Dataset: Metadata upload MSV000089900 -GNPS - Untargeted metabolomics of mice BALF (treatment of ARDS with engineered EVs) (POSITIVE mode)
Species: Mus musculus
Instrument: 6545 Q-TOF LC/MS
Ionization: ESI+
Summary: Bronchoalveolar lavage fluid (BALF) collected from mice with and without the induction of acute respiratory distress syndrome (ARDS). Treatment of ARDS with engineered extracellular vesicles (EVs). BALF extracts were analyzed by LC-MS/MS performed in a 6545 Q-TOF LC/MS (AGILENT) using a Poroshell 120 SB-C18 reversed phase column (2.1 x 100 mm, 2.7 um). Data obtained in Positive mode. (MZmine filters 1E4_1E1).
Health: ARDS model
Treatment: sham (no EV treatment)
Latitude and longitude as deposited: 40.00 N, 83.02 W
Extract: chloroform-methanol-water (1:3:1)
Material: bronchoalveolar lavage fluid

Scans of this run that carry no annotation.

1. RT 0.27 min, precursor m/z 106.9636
56.9633 4
59.0065 40
60.9568 5
60.9862 66
62.9820 20
70.9163 3
70.9791 73
75.0026 61
75.0258 18
76.9559 6
77.0177 8
78.9855 13
78.9965 22
88.9523 100
88.9907 14
89.0189 25
97.9556 8

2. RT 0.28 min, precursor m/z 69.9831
60.9626 33
69.9839 100

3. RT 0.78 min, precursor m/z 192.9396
128.9649 7
146.9341 52
146.9742 9
148.9258 10
158.9043 9
160.9192 13
160.9576 10
174.9334 3
174.9771 31
174.9990 21
175.1004 1
175.8671 4
192.9413 100

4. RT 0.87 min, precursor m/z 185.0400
84.9580 8
152.9467 5
152.9775 6
152.9983 1
156.9603 7
157.9122 1
166.9290 12
166.9648 35
166.9948 38
167.0455 3
167.1083 6
167.9643 12
170.9868 6
181.0522 4
185.0414 100

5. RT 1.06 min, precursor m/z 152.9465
84.9560 13
88.9525 100
88.9907 2
92.8846 3

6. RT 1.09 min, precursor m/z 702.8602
90.9762 17
158.9633 18
226.9510 100
227.9557 5
294.9374 13
362.9260 33
430.9114 20
498.8990 7

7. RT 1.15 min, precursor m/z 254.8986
186.9068 28
196.8616 11
254.8948 100

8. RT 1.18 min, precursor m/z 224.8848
98.9156 38
98.9374 3
164.9279 23
165.1195 5
224.8840 100

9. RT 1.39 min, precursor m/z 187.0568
136.9321 59
187.0594 100

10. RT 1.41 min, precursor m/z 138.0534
80.9471 100
92.0457 11
94.0592 6
138.0541 76

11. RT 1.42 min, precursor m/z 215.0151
97.0529 14
98.9182 54
135.0188 46
137.0600 5
215.0117 100

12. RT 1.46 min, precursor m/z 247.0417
80.9487 22
82.9437 5
167.0260 42
183.9167 13
186.9120 7
229.0319 100

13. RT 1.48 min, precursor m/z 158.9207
61.0391 53
126.9228 3
140.9193 5
158.9205 100

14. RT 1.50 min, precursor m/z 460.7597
80.9471 17
298.0306 14
388.7974 4
422.7798 39
423.8127 7
423.8637 4
424.7832 74
425.2769 2
426.7878 4
450.0850 5
460.7594 100

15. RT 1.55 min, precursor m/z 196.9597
80.9471 100
80.9715 7
98.9839 76
178.9130 5
196.9601 48

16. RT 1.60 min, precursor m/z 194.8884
80.9462 7
82.9408 7
125.9103 5
177.0541 2
194.8877 100

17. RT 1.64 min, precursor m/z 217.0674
60.0565 48
80.9475 100
136.9786 16
154.0844 43
189.8166 28
217.0643 84

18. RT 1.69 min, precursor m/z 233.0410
80.9490 100
155.0471 24

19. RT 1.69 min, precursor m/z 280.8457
118.9658 12
144.0927 6
164.9319 12
183.0134 7
222.8830 18
235.2352 3
244.8686 39
244.9017 18
262.8932 1
263.2147 6
280.8459 100

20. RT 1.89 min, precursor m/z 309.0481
80.9463 9
100.9913 13
112.9891 2
128.9644 2
128.9850 86
135.0025 47
136.0043 3
145.0153 21
146.9350 5
146.9948 4
164.9783 16
173.0119 100
174.9906 26
201.0069 11
210.9839 4
218.9266 7
219.0148 20
229.0291 3

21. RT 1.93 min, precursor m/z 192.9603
70.0618 5
80.9466 28
81.0024 2
84.9564 4
98.0949 5
100.9898 20
128.9825 19
135.0025 100
138.9994 4
142.9899 12

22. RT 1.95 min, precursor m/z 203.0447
85.0275 100
94.9966 20
99.0117 23
100.0744 9
113.0184 66
113.1208 3
113.9399 9
129.0391 16
135.0015 9
139.0220 58
157.0298 4
164.9334 8
167.0141 18
175.0443 9
184.8859 7
186.1088 13

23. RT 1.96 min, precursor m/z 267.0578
76.9941 7
102.9914 14
113.0214 44
113.0556 3
129.9859 49
135.0035 50
136.9298 8
150.9755 29
158.9149 39
176.9833 25
208.9237 27
230.9551 40
267.0567 100

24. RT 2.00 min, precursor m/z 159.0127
56.9639 18
61.0371 3
63.0420 3
68.9814 97
69.0149 4
77.9572 4
80.9479 53
86.9903 13
94.9949 9
97.0126 7
98.9843 45
100.9883 12
108.9769 12
113.0072 100
118.9169 9
128.9812 13
141.0182 4

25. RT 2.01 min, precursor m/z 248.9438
82.9442 23
113.0060 58
136.9349 15
139.0218 36
140.9242 15
157.0315 100
158.8965 34
159.0148 36
167.0277 41
175.0455 11
176.9894 12
185.0257 22
216.9233 10

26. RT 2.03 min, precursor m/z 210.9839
68.8826 2
82.9433 14
98.9224 7
113.0203 31
120.9642 63
152.9774 1
164.9812 7
166.0049 11
167.1528 8
178.9066 6
178.9824 21
180.8428 3
192.8371 7
210.9873 100

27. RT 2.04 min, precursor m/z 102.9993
70.9806 3
75.0003 2
84.9595 100
102.9988 47

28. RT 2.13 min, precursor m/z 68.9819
68.9977 98
69.0348 100

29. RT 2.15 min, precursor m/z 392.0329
80.9482 50
124.9364 100
140.9010 10
142.9458 22
218.9319 12
256.9818 9
290.0846 83
298.8086 9
300.8489 14
302.7919 9
302.8150 11
337.8456 14
338.8381 9
355.8444 17
356.8311 19
374.0252 44
374.9664 16
392.0330 63

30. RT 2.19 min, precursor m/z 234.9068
115.9927 9
169.9956 15
196.8809 33
196.9737 65
202.9009 38
216.1351 23
216.8992 40
217.0841 100

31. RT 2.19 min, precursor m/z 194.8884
66.9409 3
98.9842 7
130.9602 8
135.0052 12
160.0285 8
176.8692 5
176.9585 18
176.9779 16
177.0285 11
194.8897 100

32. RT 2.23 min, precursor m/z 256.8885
80.9492 5
82.9437 3
120.9634 7
120.9745 2
140.9050 4
158.9212 18
184.9124 2
196.8632 5
198.8605 16
210.9850 10
218.8696 8
218.8947 2
220.8783 8
224.9173 5
238.8359 5
238.8785 8
238.9329 7
256.8869 100

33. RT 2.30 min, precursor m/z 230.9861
82.9754 5
84.9582 30
96.9947 22
124.9899 100
126.9697 85
128.9853 13
136.9300 9
140.9852 7
145.9734 45
146.0291 4
150.9694 76
155.9713 54
194.8570 14

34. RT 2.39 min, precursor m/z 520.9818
124.9889 20
126.9697 19
127.0054 38
136.9293 19
168.9791 34
186.9930 46
193.0187 16
224.9479 16
230.9792 100
268.9229 13
274.9177 19
290.9196 16
317.0161 33
318.9966 29
342.9940 25
404.9951 80
423.0051 50
491.8102 12

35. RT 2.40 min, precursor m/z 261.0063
59.0465 19
70.9962 18
79.9986 15
83.0334 45
99.0263 25
101.0052 34
109.0119 30
111.0280 17
115.9928 25
127.0230 100
129.0019 25
153.0025 52
155.0187 47
171.0099 15
172.9914 20
180.9958 19
181.9864 26
206.9840 40

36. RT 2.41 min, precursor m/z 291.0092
58.0616 2
98.9842 7
111.0059 5
129.0170 100
139.0007 47
147.0279 10
148.9488 2
155.0895 5
157.0112 24
171.9480 3
175.0233 6
182.9596 2
237.0107 2

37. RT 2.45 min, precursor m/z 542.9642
152.0338 16
192.9755 30
208.9686 18
234.9873 15
236.9657 26
252.9609 77
300.9412 24
311.0045 18
312.9765 19
340.9789 29
350.9348 18
350.9883 14
354.9367 19
408.9303 15
408.9593 19
425.9430 15
444.9898 100
450.9346 13

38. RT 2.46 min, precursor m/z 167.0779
52.9775 4
84.9599 20
88.9508 6
93.0101 17
102.9412 9
109.0133 12
120.9538 100
135.0032 21
136.9802 12
167.0772 70

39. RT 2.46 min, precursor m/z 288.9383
98.9198 5
118.0836 4
123.0560 18
129.9747 30
133.9752 14
148.9522 100
162.9640 20
164.9210 9
166.9606 7
182.9475 4
190.9626 4
191.0011 6
192.9400 42
198.9625 5
207.2238 4
214.8495 6
216.9725 8
252.9537 4

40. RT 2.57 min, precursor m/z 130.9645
84.9590 100
102.9401 10
130.9647 51

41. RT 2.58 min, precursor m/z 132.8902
56.9426 4
68.9825 8
85.9629 3
86.9527 4
88.9668 21
100.9324 2
100.9801 2
101.0073 100
104.9269 4
114.9873 25
115.0598 6
132.8924 14

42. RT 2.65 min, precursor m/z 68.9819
68.9825 8
69.0333 80
69.0414 100

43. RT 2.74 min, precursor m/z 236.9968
112.0581 2
132.9874 6
141.0158 3
141.0347 1
168.9078 6
200.9341 2
200.9644 5
204.8859 3
204.9191 1
204.9662 4
208.9985 2
218.8571 7
218.9239 11
236.9962 100

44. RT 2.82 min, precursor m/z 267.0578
102.9284 14
114.0516 25
116.9835 6
189.0569 29
191.7846 8
202.7905 16
203.0162 57
214.8821 72
214.9433 3
216.9356 20
249.0503 27
267.0542 100

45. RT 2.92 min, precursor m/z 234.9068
80.9469 15
163.0354 5
189.0069 100
189.0688 4
198.9048 6
202.7999 9
202.9365 10
202.9690 7
216.8605 24
216.8997 12
216.9447 12
225.8661 7
234.9082 73

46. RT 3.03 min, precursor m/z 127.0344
57.9325 70
76.9266 12
76.9969 82
79.0133 100
92.9925 58
95.0133 15

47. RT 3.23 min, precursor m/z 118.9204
62.9455 3
68.9811 8
86.9602 8
86.9919 4
88.9587 5
90.9028 5
90.9752 3
90.9926 3
101.0078 100
118.9200 36

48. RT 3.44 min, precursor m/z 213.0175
58.0646 5
81.9593 15
84.9597 100
97.0280 2
106.9910 5
122.9680 10
131.0058 5
150.8699 6
151.9235 6
167.0104 6
176.8690 7
176.9561 2
180.9081 5
180.9447 6
180.9848 4
182.9287 5
194.9302 5

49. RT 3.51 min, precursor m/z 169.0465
60.9847 7
74.9287 10
76.9246 5
87.9345 6
90.9472 10
91.0223 3
103.0120 8
118.9196 85
118.9621 5
119.0088 3
122.9534 19
132.8982 3
133.0232 18
134.9405 8
136.9305 100
136.9656 8
151.0210 13
169.0450 16

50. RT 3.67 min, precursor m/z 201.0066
55.9336 5
61.0369 8
67.0527 4
74.9302 17
80.9466 7
84.9591 3
102.9675 3
111.0089 12
116.9274 3
118.9219 6
136.9309 100
136.9899 3
150.9448 5
152.0343 7
154.9717 6
155.0005 17
165.0348 6
165.9725 4

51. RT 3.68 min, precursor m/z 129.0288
56.9407 5
56.9625 3
59.0483 10
68.9980 2
78.9224 5
78.9580 6
84.9580 11
85.0165 2
86.0969 1
95.0065 4
96.9355 16
97.0059 5
100.9312 23
109.0247 4
110.9741 11
111.0026 2
113.9553 5
129.0292 100

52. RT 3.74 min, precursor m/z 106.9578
58.9687 6
59.0063 54
60.9512 4
60.9845 3
74.9300 100
75.0018 92
77.0163 38
77.0397 2
88.9506 17
88.9793 9
89.0185 18
89.0377 4
93.0102 6

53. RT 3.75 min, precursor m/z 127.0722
56.9619 50
64.9519 29
70.9749 7
76.9263 60
76.9948 55
79.0150 68
89.0165 32
90.9783 17
92.9889 65
94.9656 6
95.0076 100
104.9997 36
107.0097 20
109.0236 77
110.0805 40
118.9158 25

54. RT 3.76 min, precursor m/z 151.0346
82.9411 3
84.9608 5
114.9670 10
118.9830 11
119.0068 2
122.9516 4
128.0285 7
132.8908 35
132.9578 13
132.9825 1
133.0242 30
133.1210 1
151.0348 100

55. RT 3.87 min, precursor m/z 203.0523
56.9646 22
99.0808 5
108.9926 5
122.9725 16
134.9411 16
136.9804 16
138.9638 16
139.0041 13
142.0794 5
152.9795 100
154.9825 5
154.9994 5
156.9759 10
157.0156 21
164.9301 5
166.9941 18
170.9917 20
176.8827 7

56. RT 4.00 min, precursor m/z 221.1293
138.9993 2
162.9128 6
170.9092 5
170.9312 4
174.9822 4
186.8818 9
188.8833 5
188.9011 3
188.9382 5
188.9698 10
189.0384 11
192.9219 7
199.2361 1
202.8692 3
202.9439 3
202.9725 10
203.0224 5
221.1290 100

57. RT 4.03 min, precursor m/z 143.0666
58.0663 49
69.0673 19
70.9782 48
74.9289 100
81.9566 41
82.9418 22
83.0077 48
84.9596 36
87.9907 70
88.0134 6
92.9461 23
92.9657 45
92.9767 45
98.9619 31
106.9510 13
110.9759 12
112.9974 29
124.9918 18

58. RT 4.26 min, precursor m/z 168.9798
56.9629 3
123.0019 5
124.9910 6
132.8877 3
136.9308 100
137.0163 7
138.9712 2
141.0103 2
150.9356 6
150.9747 12
151.0352 19
168.9822 38

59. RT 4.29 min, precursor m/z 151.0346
88.9982 4
101.0055 3
104.9596 5
118.9879 3
122.9474 3
122.9705 6
123.0058 4
132.8855 4
132.9017 2
132.9576 31
132.9998 5
133.0252 46
133.0661 1
134.9536 17
135.0091 1
151.0348 100

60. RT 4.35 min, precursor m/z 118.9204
62.9796 5
68.9824 17
72.9355 3
75.0001 4
84.9575 8
86.9599 15
88.9589 4
88.9969 6
90.9029 12
90.9466 4
90.9793 8
90.9876 7
101.0083 100
102.9607 3
118.9201 64

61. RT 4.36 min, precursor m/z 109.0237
58.9517 73
59.0063 61
59.0385 6
62.9784 18
75.0017 23
76.9278 74
76.9636 11
76.9965 98
79.0107 100
80.9433 16
89.0169 8
105.0054 45

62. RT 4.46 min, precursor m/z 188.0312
55.0533 61
72.0428 77
72.0681 6
74.0559 15
74.9281 5
76.9264 82
122.9313 57
124.0365 21
148.8960 22
152.9021 17
153.1752 7
160.0379 22
171.0076 91
171.0438 8
171.0756 2
174.8776 63
178.8906 100
178.9411 3

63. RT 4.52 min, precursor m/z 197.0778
69.0322 33
82.9412 48
82.9582 52
84.9563 45
98.9818 78
102.9688 55
112.0030 35
128.9845 30
136.9300 22
140.1261 27
146.9315 32
146.9568 100
146.9985 24
148.9660 25
161.9080 26
164.9578 35
182.9443 38
197.0754 28

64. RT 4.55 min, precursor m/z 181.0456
75.0028 7
84.9587 100
88.9508 6
88.9815 16
93.0121 9
102.9991 4
111.0878 7
116.9299 13
116.9733 11
130.9560 5
134.8884 7
134.9417 17
148.9134 5
150.9637 12
150.9967 4
152.9016 6
162.9335 5
163.9774 7

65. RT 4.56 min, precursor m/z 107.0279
52.0272 3
56.9646 3
59.0071 100
59.0429 2
74.9311 31
75.0019 98
75.1046 3
76.9053 2
77.0173 7
78.9504 9
78.9808 18
88.9511 25
89.0188 11
90.9941 10
93.0092 12

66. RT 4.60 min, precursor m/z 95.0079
62.9782 1
64.9823 1
74.9979 1
76.9277 9
76.9972 15
92.9956 9
93.0216 1
95.0076 100

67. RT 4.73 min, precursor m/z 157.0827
55.9321 10
88.9501 4
92.8977 15
92.9479 3
110.9850 15
124.9244 6
138.9266 22
138.9595 8
138.9706 3
157.0808 100

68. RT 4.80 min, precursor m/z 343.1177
56.9614 9
80.9465 9
84.9583 12
97.1009 7
112.9908 9
115.0075 14
136.0624 11
157.0848 8
163.0329 10
173.0486 51
198.9442 9
209.0235 100
234.8103 15
274.8943 7
278.7921 8
288.9065 11
292.8500 8
307.1423 44

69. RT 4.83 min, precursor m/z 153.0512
88.9505 3
102.9473 2
120.9325 5
120.9572 6
120.9813 6
121.0065 3
121.0404 5
121.0935 2
122.9674 3
124.9322 1
134.9558 4
134.9929 1
135.0233 20
135.1151 1
136.0204 3
146.9668 2
150.9902 4
153.0509 100

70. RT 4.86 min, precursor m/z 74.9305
56.9653 3
74.9301 100

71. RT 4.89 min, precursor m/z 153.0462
72.9853 40
75.0020 22
84.9587 73
88.9526 85
88.9798 14
90.9930 69
91.0327 14
92.9705 21
93.0097 67
102.9963 17
104.9577 100
105.0095 51
107.0274 42
107.0564 15
107.9502 14
120.9538 69
121.0024 40
122.9680 87

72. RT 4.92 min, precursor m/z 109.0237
60.9861 4
74.9297 8
76.9266 31
76.9571 1
79.0130 16
80.9494 3
83.9621 5
84.0039 8
84.9561 2
90.9792 21
91.0050 1
109.0250 100

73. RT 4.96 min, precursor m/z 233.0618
84.9561 21
128.9814 26
136.9320 100
142.9509 13
148.9649 13
154.9709 19
157.0663 33
159.0383 27
169.0162 21
169.0551 20
170.9328 17
182.9849 42
196.8936 32
196.9832 23
200.8468 21
214.9131 13
215.0822 44
233.0603 73

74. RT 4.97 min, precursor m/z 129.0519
52.9474 3
55.0517 5
56.9409 29
56.9639 9
68.9822 8
72.9380 3
76.9969 5
79.0103 6
83.0076 4
84.9606 32
85.0124 7
97.0032 100
107.0070 4
111.0423 29
122.9274 2
